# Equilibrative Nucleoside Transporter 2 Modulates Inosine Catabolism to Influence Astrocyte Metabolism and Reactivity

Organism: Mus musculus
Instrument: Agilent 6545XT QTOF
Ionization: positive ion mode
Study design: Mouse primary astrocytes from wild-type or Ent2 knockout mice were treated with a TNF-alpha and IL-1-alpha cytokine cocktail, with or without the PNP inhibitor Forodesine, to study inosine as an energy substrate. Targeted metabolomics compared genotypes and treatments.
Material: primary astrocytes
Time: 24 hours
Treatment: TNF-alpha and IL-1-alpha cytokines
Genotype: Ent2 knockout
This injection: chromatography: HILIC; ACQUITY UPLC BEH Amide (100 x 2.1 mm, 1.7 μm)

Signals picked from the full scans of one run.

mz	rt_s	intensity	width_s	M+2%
621.945	455	1.2e3	4	-
736.070	455	1.1e3	3	-
736.214	455	1.1e3	3	-
1030.092	455	1.1e3	3	-
840.917	455	1.1e3	3	-
715.642	455	1.1e3	4	-
1005.892	455	1.0e3	4	-
831.417	455	1.0e3	4	-
623.942	455	1.0e3	4	-
1000.692	455	9.0e2	3	-
735.783	455	8.7e2	3	-
721.503	455	8.6e2	3	-
1014.299	455	8.2e2	3	-
715.786	455	7.9e2	4	-
1241.123	455	7.8e2	3	-
1009.096	455	7.7e2	3	-
1014.498	455	7.7e2	3	-
1247.120	455	7.1e2	3	-
1013.494	455	7.0e2	3	-
1014.097	455	7.0e2	3	-
858.079	455	6.9e2	3	-
730.793	455	6.9e2	3	-
834.079	455	6.5e2	3	-
1009.298	455	6.1e2	3	-
1009.497	455	5.7e2	3	-
1029.492	455	5.5e2	4	-
720.787	455	5.3e2	3	-
1247.621	455	5.2e2	3	-
721.644	455	5.2e2	3	-
844.748	455	5.2e2	3	-
1035.091	455	5.1e2	3	-
838.413	455	5.0e2	3	-
840.748	455	4.9e2	2	-
1246.870	455	4.9e2	3	-
1034.894	455	4.8e2	3	-
862.913	455	4.8e2	3	-
1008.894	455	4.6e2	3	-
852.426	455	4.6e2	2	-
862.414	455	4.5e2	2	-
1035.294	455	4.4e2	2	-
730.936	455	4.3e2	3	-
1009.695	455	3.8e2	3	-
1034.289	455	3.5e2	2	-
1251.363	455	3.5e2	2	-
852.254	455	3.3e2	2	-
715.499	456	1.5e3	4	-
715.356	456	1.5e3	4	-
624.192	456	1.4e3	4	-
1029.892	456	1.3e3	3	-
715.213	456	1.2e3	4	-
1030.293	456	1.0e3	3	-
713.647	456	9.8e2	4	-
1005.292	456	9.2e2	3	-
838.079	456	7.6e2	3	-
724.790	456	7.4e2	4	-
1030.492	456	7.0e2	3	-
1013.895	456	6.6e2	3	-
862.577	456	6.6e2	4	-
715.929	456	6.2e2	3	-
844.913	456	6.1e2	4	-
736.355	456	6.0e2	4	-
1034.490	456	5.7e2	2	-
735.638	456	5.5e2	3	-
736.498	456	4.4e2	2	-
724.502	456	4.4e2	4	-
747.065	456	4.4e2	2	-
747.210	456	4.1e2	3	-
739.643	456	4.0e2	3	-
871.743	456	3.9e2	2	-
725.217	456	3.6e2	3	-
1018.893	456	3.1e2	2	-
721.359	456	1.2e3	4	-
1006.094	456	6.6e2	4	-
1013.694	456	5.2e2	3	-
715.069	456	4.9e2	3	-
730.650	456	4.7e2	3	-
718.784	456	4.6e2	3	-
1026.491	456	4.6e2	2	-
624.569	456	3.8e2	3	-
1018.496	456	2.5e2	2	-
626.814	457	4.9e2	4	-
718.355	457	2.9e2	3	-
281.048	457	3.6e2	10	-
1071.582	457	3.2e2	4	-
779.796	458	3.4e2	4	-
779.427	458	3.9e2	8	-
153.091	459	3.1e2	3	-
128.126	460	3.6e2	4	-
180.998	460	3.3e2	5	-
152.070	460	3.1e2	4	-
73.085	461	6.1e2	95	-
100.076	461	2.8e2	6	-
142.142	462	4.8e2	21	-
143.154	462	4.6e2	82	-
712.363	462	1.5e3	3	-
830.754	462	6.4e2	4	-
712.648	462	5.7e2	4	-
830.586	462	5.5e2	4	-
712.792	462	4.8e2	2	-
996.902	462	3.6e2	2	-
113.115	462	3.4e2	5	-
128.070	462	3.0e2	16	-
712.076	463	1.1e3	3	-
712.505	463	9.9e2	3	-
996.702	463	3.4e2	3	-
623.444	463	4.9e2	3	-
113.114	465	3.6e2	2	-
129.101	465	2.8e2	9	-
116.071	466	4.3e2	9	-
82.998	466	3.7e2	12	-
955.075	466	3.2e2	3	-
130.159	466	3.8e2	34	-
172.181	466	3.7e2	15	-
140.126	467	3.4e2	16	-
79.054	467	3.2e2	12	-
857.770	468	3.1e2	4	-
250.987	469	3.3e2	2	-
138.066	469	5.0e2	117	-
99.099	469	4.3e2	41	-
84.045	469	2.5e2	5	-
111.080	470	4.2e2	4	-
113.115	470	3.6e2	8	-
229.154	470	3.3e2	4	-
107.086	470	2.7e2	4	-
165.054	470	2.4e2	4	-
139.050	471	4.0e2	32	-
155.069	471	2.5e2	3	-
109.076	472	4.8e2	109	-
359.123	472	2.9e2	5	-
158.080	472	2.6e2	3	-
90.110	472	3.0e2	9	-
132.076	473	3.5e2	2	-
152.070	473	2.9e2	3	-
218.185	474	5.3e2	63	-
955.407	474	4.2e2	3	-
153.091	474	3.8e2	17	-
129.101	474	3.2e2	7	-
375.097	474	3.0e2	8	-
153.138	475	4.2e2	41	-
172.181	475	3.1e2	9	-
147.168	476	5.3e2	36	-
165.054	476	3.4e2	2	-
122.096	476	2.5e2	8	-
84.045	476	3.0e2	10	-
281.048	477	3.0e2	12	-
109.064	478	3.9e2	11	-
250.986	478	3.1e2	6	-
1071.081	478	3.1e2	5	-
100.075	478	3.0e2	4	-
714.810	478	1.1e3	19	-
136.062	478	6.1e2	90	-
956.849	478	3.5e2	4	-
1074.584	479	3.2e2	2	-
1071.334	480	8.7e2	19	-
1071.208	480	5.2e2	27	-
955.521	480	3.7e2	5	-
79.054	480	2.8e2	5	-
1074.457	480	4.9e2	16	-
859.468	480	3.4e2	5	-
107.086	480	2.9e2	5	-
957.073	481	4.1e2	9	-
128.126	481	2.9e2	3	-
779.974	482	7.9e2	15	-
714.894	482	7.3e2	12	-
859.568	482	5.8e2	9	-
714.977	482	5.4e2	24	-
952.855	482	1.6e3	22	-
857.670	482	8.0e2	20	-
781.517	482	5.4e2	22	-
142.142	482	4.2e2	13	-
251.982	482	3.0e2	2	-
127.074	483	3.4e2	5	-
1071.836	483	8.8e2	19	-
781.425	483	6.2e2	21	-
716.474	483	3.8e2	3	-
779.884	484	1.0e3	22	-
954.962	484	9.7e2	19	-
714.560	484	9.0e2	19	-
857.269	484	8.9e2	20	-
1074.332	484	5.4e2	21	-
954.740	484	5.3e2	21	-
956.626	484	3.9e2	9	-
119.087	484	3.1e2	10	-
1074.206	484	5.1e2	23	-
953.190	484	4.5e2	19	-
859.867	484	3.7e2	3	-
304.898	484	3.2e2	7	-
1072.085	484	3.0e2	12	-
1071.585	485	1.1e3	23	-
781.608	485	6.2e2	29	-
124.024	485	3.6e2	3	-
714.727	485	1.2e3	18	-
857.370	485	1.1e3	19	-
781.335	485	3.8e2	6	-
125.071	485	3.0e2	11	-
952.298	486	1.1e3	22	-
857.471	486	1.1e3	18	-
779.337	486	9.9e2	20	-
714.474	486	8.7e2	3	-
781.699	486	5.7e2	17	-
859.666	486	5.0e2	12	-
132.076	486	3.9e2	20	-
857.571	486	9.9e2	21	-
714.643	486	9.8e2	24	-
1071.459	486	9.8e2	21	-
954.852	486	6.7e2	26	-
955.298	486	6.3e2	17	-
1071.960	486	5.8e2	21	-
716.557	486	3.9e2	7	-
116.071	486	3.7e2	8	-
122.096	486	3.2e2	5	-
1224.377	486	2.6e2	4	-
1071.710	487	9.0e2	21	-
952.187	487	5.9e2	22	-
857.771	487	5.3e2	25	-
111.080	487	5.2e2	6	-
957.518	487	3.5e2	6	-
955.075	487	1.0e3	20	-
781.793	487	4.1e2	8	-
857.068	487	3.5e2	6	-
952.966	488	1.1e3	21	-
910.276	488	5.5e2	9	-
957.184	488	4.2e2	10	-
956.739	488	3.8e2	6	-
955.519	488	3.1e2	8	-
779.245	488	5.6e2	22	-
955.408	488	5.0e2	18	-
82.997	488	3.3e2	18	-
909.940	489	6.9e2	11	-
909.828	489	5.9e2	7	-
859.768	489	3.1e2	9	-
153.091	489	2.9e2	3	-
955.185	489	8.0e2	21	-
956.848	489	4.8e2	10	-
953.078	490	6.4e2	25	-
910.052	490	7.1e2	8	-
857.169	490	5.6e2	21	-
1074.081	490	3.5e2	12	-
780.066	491	4.6e2	21	-
859.568	491	4.0e2	4	-
819.048	491	3.9e2	5	-
156.961	491	2.8e2	3	-
320.872	491	2.3e2	3	-
859.668	492	3.2e2	4	-
139.050	493	4.9e2	78	-
781.698	493	4.0e2	4	-
857.869	493	3.5e2	6	-
375.097	493	2.9e2	5	-
153.091	495	3.2e2	10	-
123.054	496	2.9e2	4	-
128.125	496	2.7e2	4	-
315.238	497	4.5e2	12	-
205.035	497	2.7e2	5	-
304.898	498	3.2e2	8	-
122.096	498	3.3e2	2	-
218.185	500	3.3e2	6	-
152.070	500	3.1e2	3	-
180.998	501	3.7e2	15	-
109.064	502	3.8e2	11	-
375.098	503	2.6e2	3	-
84.045	503	3.0e2	6	-
107.086	504	2.9e2	10	-
112.076	504	2.6e2	2	-
128.125	504	3.8e2	3	-
139.075	505	5.0e2	61	-
79.054	505	3.0e2	9	-
153.138	506	3.4e2	9	-
132.076	506	3.0e2	9	-
144.102	506	2.7e2	5	-
116.071	507	4.0e2	13	-
250.986	507	3.6e2	43	-
127.074	507	3.5e2	13	-
421.328	507	3.0e2	6	-
147.169	508	4.3e2	43	-
122.095	508	2.6e2	7	-
152.070	509	2.5e2	3	-
142.142	509	3.2e2	7	-
90.110	509	2.9e2	4	-
109.064	510	3.7e2	15	-
763.322	510	4.8e2	3	-
205.035	510	2.8e2	8	-
155.069	511	3.2e2	22	-
375.097	511	2.6e2	4	-
82.997	511	3.8e2	9	-
708.875	512	3.7e2	5	-
55.054	512	3.5e2	8	-
107.086	513	3.6e2	9	-
183.101	513	2.5e2	3	-
992.220	514	5.5e2	22	-
137.097	514	3.0e2	16	-
763.476	514	4.3e2	2	-
826.768	515	5.7e2	9	-
902.293	515	4.5e2	9	-
119.088	515	2.7e2	4	-
132.076	515	2.6e2	6	-
251.982	516	3.0e2	4	-
901.837	517	6.2e2	10	-
902.018	517	6.9e2	36	-
113.109	517	4.2e2	15	-
991.919	518	5.2e2	33	-
826.937	518	4.5e2	5	-
991.819	518	3.7e2	13	-
156.961	518	2.7e2	6	-
399.346	519	3.2e2	10	-
205.035	519	2.8e2	4	-
82.998	519	3.1e2	5	-
901.746	520	5.1e2	33	-
827.018	521	6.1e2	11	-
763.324	521	3.5e2	2	-
111.080	522	4.5e2	18	-
130.159	522	3.8e2	13	-
826.852	522	4.4e2	38	-
902.292	523	4.3e2	16	-
79.054	523	3.2e2	7	-
200.094	524	5.6e2	76	-
125.071	524	3.7e2	5	-
992.320	524	5.4e2	25	-
152.070	524	2.9e2	3	-
709.017	525	3.8e2	7	-
116.071	525	3.4e2	14	-
153.091	526	3.7e2	13	-
902.109	526	6.3e2	15	-
142.142	526	4.0e2	24	-
763.246	527	3.7e2	9	-
661.681	527	3.1e2	5	-
763.320	527	4.5e2	3	-
100.075	528	2.6e2	5	-
375.097	529	2.8e2	8	-
122.096	530	2.9e2	6	-
992.421	530	4.1e2	11	-
708.870	530	3.4e2	3	-
304.898	530	3.3e2	26	-
708.798	530	3.0e2	6	-
827.102	531	3.8e2	6	-
763.477	531	3.9e2	4	-
79.054	531	3.2e2	8	-
84.045	531	3.0e2	3	-
55.054	532	4.9e2	26	-
826.934	532	4.8e2	20	-
992.120	533	7.2e2	39	-
109.064	533	3.6e2	8	-
127.074	533	3.6e2	9	-
114.091	533	3.3e2	3	-
250.986	533	3.5e2	8	-
994.316	533	2.7e2	8	-
763.325	534	6.6e2	12	-
105.103	534	4.3e2	13	-
82.998	535	2.6e2	4	-
261.191	535	3.0e2	10	-
174.160	536	1.6e3	13	-
902.202	536	5.3e2	38	-
152.070	536	2.8e2	4	-
901.927	536	8.3e2	36	-
157.133	536	3.7e2	10	-
992.019	537	6.4e2	39	-
827.016	537	4.5e2	6	-
100.075	537	3.7e2	11	-
763.403	537	4.1e2	13	-
708.946	537	3.9e2	6	-
114.092	537	3.2e2	7	-
263.145	538	1.1e3	21	-
707.261	540	7.0e2	13	-
84.045	540	3.5e2	5	-
119.087	540	3.2e2	3	-
826.770	540	3.1e2	3	-
275.207	541	1.3e3	9	-
687.281	541	2.3e2	4	-
86.060	543	1.0e3	78	-
400.648	544	6.9e2	11	-
99.099	544	3.6e2	12	-
130.159	544	4.1e2	17	-
991.819	545	4.8e2	18	-
992.420	545	3.5e2	5	-
100.075	545	3.3e2	5	-
182.081	546	2.8e2	9	-
127.074	546	3.6e2	28	-
901.747	547	6.0e2	7	-
827.018	547	2.8e2	2	-
375.097	550	3.8e2	47	-
139.075	552	3.8e2	24	-
991.917	552	2.7e2	5	-
112.076	553	3.9e2	5	-
55.054	553	3.0e2	4	-
142.142	555	3.1e2	6	-
1116.451	555	3.0e2	7	-
153.091	555	2.9e2	5	-
551.326	556	5.1e2	22	-
153.138	556	4.1e2	20	-
137.096	556	2.7e2	5	-
165.054	556	2.8e2	10	-
143.154	557	4.4e2	19	-
109.064	557	4.0e2	6	-
252.163	557	1.1e3	9	-
1110.735	557	3.2e2	5	-
84.045	558	3.1e2	14	-
152.070	558	3.0e2	5	-
130.159	558	2.6e2	7	-
122.096	560	2.5e2	6	-
107.086	562	3.4e2	4	-
1114.360	562	2.8e2	2	-
